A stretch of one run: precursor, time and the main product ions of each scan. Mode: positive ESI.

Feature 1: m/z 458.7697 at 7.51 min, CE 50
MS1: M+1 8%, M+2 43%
strong (>30%): 122.9245
medium (5-30%): 56.1114 60.1118 61.3835 63.3018 206.8860 313.0013

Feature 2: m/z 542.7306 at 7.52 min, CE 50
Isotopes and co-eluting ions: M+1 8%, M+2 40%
strong (>30%): 122.9244
medium (5-30%): 206.8863
weak (<5%): 110.1885 133.0193

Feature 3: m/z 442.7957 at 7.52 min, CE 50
strong (>30%): 87.0458 122.9250 272.2356 301.8069

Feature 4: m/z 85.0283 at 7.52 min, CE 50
strong (>30%): 84.9112

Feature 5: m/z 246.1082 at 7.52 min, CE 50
strong (>30%): 84.9112
medium (5-30%): 176.4407 229.0832

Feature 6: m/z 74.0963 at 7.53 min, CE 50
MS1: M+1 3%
strong (>30%): 74.0964
medium (5-30%): 46.0651

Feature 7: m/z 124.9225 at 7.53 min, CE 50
strong (>30%): 40.9612
medium (5-30%): 47.0556 107.0608

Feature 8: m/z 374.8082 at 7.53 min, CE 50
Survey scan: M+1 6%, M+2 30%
strong (>30%): 51.4147 85.4381 122.9248 138.2451 231.4364 302.7380

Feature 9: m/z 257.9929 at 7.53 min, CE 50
strong (>30%): 51.5302 69.0592 171.9317 189.4001

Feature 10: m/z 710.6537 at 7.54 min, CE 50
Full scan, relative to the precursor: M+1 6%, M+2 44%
strong (>30%): 122.9242 206.8860
medium (5-30%): 224.8563 409.4501 415.8118 437.1410 490.1611

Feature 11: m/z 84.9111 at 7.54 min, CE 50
strong (>30%): 84.9112

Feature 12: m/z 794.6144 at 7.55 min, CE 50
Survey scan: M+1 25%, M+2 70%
strong (>30%): 122.9245 206.8860
medium (5-30%): 235.8862 290.8488

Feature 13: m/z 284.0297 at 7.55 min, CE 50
strong (>30%): 59.5530 61.8316 82.8866 274.1584

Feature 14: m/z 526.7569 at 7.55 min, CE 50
strong (>30%): 120.2886 162.7375 169.3514 336.4723

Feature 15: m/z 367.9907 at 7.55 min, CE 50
strong (>30%): 73.0019 76.9718 99.9398 101.9565 116.8767 122.1396 137.9212 150.1766 199.7855 225.2299 297.7650 306.9981 333.8152 341.9065

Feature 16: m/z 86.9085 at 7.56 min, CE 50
strong (>30%): 86.9086
weak (<5%): 53.2864 68.9672

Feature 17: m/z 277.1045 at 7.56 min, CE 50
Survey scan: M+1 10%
strong (>30%): 50.6398 56.7825 66.2893 103.8326 125.8434 148.6844 277.1074

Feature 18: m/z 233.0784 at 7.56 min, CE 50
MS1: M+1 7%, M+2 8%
strong (>30%): 83.7694 107.0291

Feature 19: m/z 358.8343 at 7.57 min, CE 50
strong (>30%): 52.9573 56.7947 64.2159 67.7686 90.5086 203.5056 294.3766

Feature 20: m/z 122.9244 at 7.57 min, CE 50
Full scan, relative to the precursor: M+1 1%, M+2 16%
strong (>30%): 76.0943 122.9243
medium (5-30%): 48.0613 80.0498 94.9287

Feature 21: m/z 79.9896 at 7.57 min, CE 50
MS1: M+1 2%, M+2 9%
strong (>30%): 66.9283 78.4023

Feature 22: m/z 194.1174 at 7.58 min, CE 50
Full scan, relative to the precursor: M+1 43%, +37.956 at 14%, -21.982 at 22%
strong (>30%): 58.0652 135.0443 194.1181
medium (5-30%): 183.9448

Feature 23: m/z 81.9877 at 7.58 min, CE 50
strong (>30%): 40.9612
medium (5-30%): 51.2446 57.8121 63.7324 64.3182

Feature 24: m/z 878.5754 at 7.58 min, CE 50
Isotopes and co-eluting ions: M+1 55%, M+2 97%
strong (>30%): 122.9247 206.8859 290.8474
medium (5-30%): 129.9766 308.1347 707.7798
weak (<5%): 195.1436

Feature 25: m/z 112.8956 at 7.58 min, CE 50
strong (>30%): 70.0653 96.0810 112.8959
medium (5-30%): 75.9175

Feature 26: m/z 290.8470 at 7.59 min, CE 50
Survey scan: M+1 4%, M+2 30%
strong (>30%): 122.9245

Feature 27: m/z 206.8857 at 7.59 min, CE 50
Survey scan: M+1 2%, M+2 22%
strong (>30%): 122.9245

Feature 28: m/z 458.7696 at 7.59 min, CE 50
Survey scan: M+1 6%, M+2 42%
strong (>30%): 122.9245
medium (5-30%): 206.8862

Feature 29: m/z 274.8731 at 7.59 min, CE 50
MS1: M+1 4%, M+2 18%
strong (>30%): 87.3318 87.3977 95.2626 122.9242 132.4028

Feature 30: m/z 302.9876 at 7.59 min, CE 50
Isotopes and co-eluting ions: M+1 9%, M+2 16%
strong (>30%): 53.7313 54.8301 58.1957 72.3183 77.9443 123.4928 165.0701

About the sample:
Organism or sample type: Homo sapiens (uninfected)
Acquired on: Thermo Orbitrap Exploris 240
Sample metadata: time: 12 h; material: red blood cells; dose: 41 µM; health: uninfected; chromatography: HILIC; Atlantis Premier BEH Z-HILIC (100 x 2.1mm, 1.7um)
Data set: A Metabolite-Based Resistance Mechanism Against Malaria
